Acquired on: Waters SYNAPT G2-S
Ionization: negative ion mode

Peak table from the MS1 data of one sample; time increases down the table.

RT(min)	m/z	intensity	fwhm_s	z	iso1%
0.24	475.832	3.8e2	24	-	-
0.70	145.061	9.1e2	28	-	-
0.76	119.035	1.4e3	17	-	-
0.85	115.003	1.5e3	13	-	-
0.85	218.011	8.8e2	37	-	-
0.91	153.030	1.3e3	12	-	-
0.91	284.988	9.2e2	20	-	-
0.91	409.038	6.0e2	15	-	-
0.91	254.854	5.8e2	25	-	-
0.91	138.019	4.2e2	15	-	-
0.99	253.917	1.2e3	15	-	-
0.99	151.887	8.8e2	20	-	-
0.99	307.947	4.8e2	43	-	-
0.99	370.904	4.2e2	28	-	-
1.04	420.999	1.4e3	15	-	-
1.04	213.000	1.3e3	16	-	-
1.04	199.940	1.3e3	16	-	-
1.04	347.941	1.3e3	16	-	-
1.04	228.938	1.2e3	16	-	-
1.04	280.986	1.2e3	20	-	-
1.04	289.934	1.0e3	16	-	-
1.04	446.885	9.4e2	16	-	-
1.04	474.876	8.4e2	16	-	-
1.04	152.894	6.1e2	20	-	-
1.04	402.006	5.0e2	40	-	-
1.04	334.952	3.3e2	25	-	-
1.10	248.966	1.3e3	20	-	-
1.10	408.994	1.3e3	20	-	-
1.10	270.948	8.2e2	15	-	-
1.10	144.030	5.4e2	25	-	-
1.10	463.004	3.9e2	25	-	-
1.10	369.037	3.2e2	23	-	-
1.18	359.095	1.2e3	13	-	-
1.18	461.988	1.1e3	16	-	-
1.18	267.094	9.1e2	16	-	-
1.18	244.967	5.6e2	25	-	-
1.18	270.958	5.0e2	13	-	-
1.18	151.001	4.5e2	16	-	-
1.18	187.023	3.1e2	21	-	-
1.18	291.013	2.7e2	25	-	-
1.24	418.104	1.5e3	12	-	-
1.24	382.095	1.3e3	40	-	-
1.24	257.076	9.4e2	16	-	-
1.24	329.084	9.1e2	23	-	-
1.24	245.112	8.3e2	16	-	-
1.24	228.030	7.3e2	16	-	-
1.24	169.012	2.8e2	32	-	-
1.32	234.000	1.4e3	21	-	-
1.32	365.044	1.3e3	25	-	-
1.32	127.051	8.4e2	16	-	-
1.32	112.985	6.7e2	32	-	-
1.32	289.084	4.0e2	25	-	-
1.32	177.040	3.1e2	16	-	-
1.38	329.045	1.0e3	36	-	-
1.38	254.924	5.4e2	25	-	-
1.38	263.102	5.1e2	48	-	-
1.38	229.118	4.8e2	20	-	-
1.38	172.061	4.1e2	33	-	-
1.38	260.882	3.3e2	33	-	-
1.38	164.927	3.3e2	28	-	-
1.38	102.957	2.4e2	15	-	-
1.45	103.040	1.3e3	20	-	-
1.45	186.928	1.1e3	36	-	-
1.45	171.026	1.0e3	15	-	-
1.45	160.998	5.7e2	15	-	-
1.45	232.996	5.7e2	20	-	-
1.45	152.071	4.3e2	23	-	-
1.51	174.955	1.2e3	33	-	-
1.51	135.030	1.0e3	28	-	-
1.51	260.002	7.6e2	44	-	-
1.51	212.052	7.3e2	28	-	-
1.51	269.021	4.8e2	15	-	-
1.57	311.036	1.4e3	23	-	-
1.57	164.071	1.3e3	23	-	-
1.57	439.011	1.3e3	12	-	-
1.57	145.931	9.8e2	28	-	-
1.57	173.092	8.6e2	20	-	-
1.57	339.029	7.5e2	23	-	-
1.57	130.966	5.0e2	36	-	-
1.57	384.125	4.4e2	32	-	-
1.57	277.055	3.6e2	16	-	-
1.65	338.989	1.1e3	12	-	-
1.65	235.924	4.8e2	33	-	-
1.65	239.901	3.6e2	32	-	-
1.71	244.027	4.8e2	20	-	-
1.79	213.087	9.4e2	21	-	-
1.79	202.071	7.8e2	20	-	-
1.84	246.042	1.4e3	17	-	-
1.84	216.032	1.4e3	25	-	-
1.84	445.091	1.3e3	25	-	-
1.84	447.106	1.1e3	29	-	-
1.84	349.019	9.7e2	25	-	-
1.84	293.030	9.5e2	20	-	-
1.84	129.055	9.1e2	17	-	-
1.93	333.078	1.4e3	17	-	-
1.93	419.149	1.4e3	54	-	-
1.93	405.099	1.3e3	16	-	-
1.93	217.071	1.1e3	28	-	-
1.93	419.021	8.7e2	20	-	-
1.98	415.081	1.5e3	28	-	-
1.98	166.049	1.1e3	37	-	-
1.98	363.125	8.8e2	25	-	-
1.98	459.144	7.2e2	24	-	-
1.98	347.039	6.1e2	24	-	-
2.04	169.050	1.5e3	34	-	-
2.04	435.055	1.4e3	16	-	-
2.04	351.067	1.4e3	29	-	-
2.04	389.141	1.2e3	32	-	-
2.04	171.066	9.6e2	33	-	-
2.04	313.053	9.1e2	25	-	-
2.04	485.123	8.4e2	32	-	-
2.13	417.170	1.3e3	41	-	-
2.13	307.042	1.3e3	37	-	-
2.13	451.117	1.2e3	58	-	-
2.13	195.030	1.1e3	29	-	-
2.18	176.028	1.2e3	62	-	-
2.18	457.129	1.1e3	32	-	-
2.27	285.131	1.5e3	37	-	-
2.27	437.102	1.5e3	53	-	-
2.27	391.155	1.4e3	29	-	-
2.27	407.093	1.3e3	45	-	-
2.27	221.044	1.1e3	46	-	-
2.27	423.088	1.0e3	32	-	-
2.27	382.111	9.0e2	49	-	-
2.27	253.069	8.2e2	34	-	-
2.33	304.083	1.5e3	17	-	-
2.33	479.111	1.2e3	20	-	-
2.33	320.113	1.1e3	24	-	-
2.33	318.099	1.0e3	32	-	-
2.33	331.009	9.9e2	32	-	-
2.33	284.020	9.7e2	29	-	-
2.33	251.054	9.4e2	34	-	-
2.33	312.999	9.3e2	29	-	-
2.33	365.083	8.8e2	37	-	-
2.33	483.104	7.6e2	37	-	-
2.41	175.039	1.4e3	20	-	-
2.41	402.144	1.2e3	41	-	-
2.41	273.041	1.2e3	29	-	-
2.41	114.028	9.4e2	71	-	-
2.41	400.163	9.2e2	17	-	-
2.41	423.122	8.1e2	89	-	-
2.41	437.138	5.8e2	29	-	-
2.47	197.128	1.3e3	24	-	-
2.47	235.059	1.2e3	37	-	-
2.47	301.035	1.2e3	34	-	-
2.47	425.140	1.1e3	29	-	-
2.47	303.050	1.1e3	34	-	-
2.47	331.085	7.5e2	20	-	-
2.47	315.051	6.7e2	70	-	-
2.47	181.086	6.4e2	32	-	-
2.53	403.061	1.3e3	24	-	-
2.53	183.065	1.2e3	57	-	-
2.53	455.148	8.2e2	20	-	-
2.53	471.178	8.1e2	20	-	-
2.61	219.064	1.1e3	34	-	-
2.61	217.048	9.6e2	20	-	-
2.61	493.125	6.5e2	29	-	-
2.66	205.049	1.5e3	25	-	-
2.66	345.151	1.5e3	45	-	-
2.66	415.155	1.3e3	54	-	-
2.66	225.111	1.3e3	12	-	-
2.66	413.139	1.3e3	29	-	-
2.66	429.043	1.3e3	45	-	-
2.66	435.123	9.0e2	29	-	-
2.66	223.096	7.4e2	20	-	-
2.66	463.116	6.8e2	42	-	-
2.66	277.070	6.3e2	21	-	-
2.66	447.216	5.9e2	29	-	-
2.66	189.055	5.7e2	37	-	-
2.74	429.170	1.5e3	29	-	-
2.74	469.162	9.7e2	49	-	-
2.74	335.182	7.5e2	28	-	-
2.88	265.069	1.3e3	28	-	-
2.88	297.004	1.2e3	25	-	-
3.00	427.190	1.5e3	42	-	-
3.00	227.128	1.4e3	24	-	-
3.00	410.113	4.9e2	28	-	-
3.00	461.195	4.6e2	77	-	-
3.08	391.098	1.5e3	21	-	-
3.08	427.154	1.4e3	32	-	-
3.08	519.142	1.1e3	13	-	-
3.08	465.092	9.1e2	17	-	-
3.08	295.114	7.9e2	97	-	-
3.08	449.100	7.5e2	94	-	-
3.08	213.112	7.2e2	15	-	-
3.08	273.131	6.3e2	17	-	-
3.08	471.143	4.2e2	45	-	-
3.08	395.130	2.9e2	33	-	-
3.14	455.148	1.5e3	12	-	-
3.14	477.129	1.5e3	17	-	-
3.14	445.164	1.3e3	25	-	-
3.14	111.008	1.3e3	12	-	-
3.14	183.102	1.2e3	42	-	-
3.14	431.094	1.1e3	25	-	-
3.14	159.044	8.0e2	12	-	-
3.14	327.013	7.0e2	37	-	-
3.14	279.084	4.1e2	37	-	-
3.14	293.099	3.7e2	37	-	-
3.22	405.111	1.2e3	17	-	-
3.22	555.235	1.1e3	21	-	-
